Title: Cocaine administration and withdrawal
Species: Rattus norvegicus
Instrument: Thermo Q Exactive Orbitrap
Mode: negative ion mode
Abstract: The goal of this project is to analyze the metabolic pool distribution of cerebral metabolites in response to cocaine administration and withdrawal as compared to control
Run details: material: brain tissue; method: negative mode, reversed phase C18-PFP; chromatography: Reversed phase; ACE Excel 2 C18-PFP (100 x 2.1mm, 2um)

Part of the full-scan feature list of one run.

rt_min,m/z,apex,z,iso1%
5.59,866.2,1.4e4,-,-
5.59,424.4,1.4e4,-,-
5.59,121.1,1.3e4,-,-
5.59,929.9,1.2e4,-,-
5.59,399.1,1.2e4,-,-
5.59,910.5,1.1e4,-,-
5.59,556.5,9.7e3,-,-
5.59,889.8,8.4e3,-,-
5.59,250.3,8.4e3,-,-
5.59,624.7,7.8e3,-,-
5.60,325.3,3.2e4,-,-
5.60,926.6,2.6e4,-,-
5.60,670.5,2.4e4,1,49
5.60,839.9,2.2e4,-,-
5.60,667.3,2.0e4,-,-
5.60,899.0,1.9e4,-,-
5.60,701.9,1.9e4,-,-
5.60,885.7,1.9e4,-,-
5.60,685.1,1.9e4,-,-
5.60,915.9,1.5e4,-,-
5.60,631.0,1.5e4,-,-
5.60,745.6,1.4e4,-,-
5.60,241.2,1.3e4,-,-
5.60,549.9,1.3e4,-,-
5.60,922.0,1.3e4,-,-
5.60,632.6,1.2e4,-,-
5.60,619.2,1.1e4,-,-
5.60,682.6,1.1e4,-,-
5.60,845.2,1.1e4,-,-
5.60,980.4,1.0e4,-,-
5.60,534.5,9.5e3,-,-
5.60,466.5,8.9e3,-,-
5.60,151.1,7.9e3,-,-
5.60,709.7,5.5e3,-,-
5.60,265.2,5.3e3,-,-
5.61,900.3,2.7e4,-,-
5.61,838.8,2.4e4,-,-
5.61,629.2,2.3e4,-,-
5.61,720.4,2.2e4,-,-
5.61,843.7,2.1e4,1,71
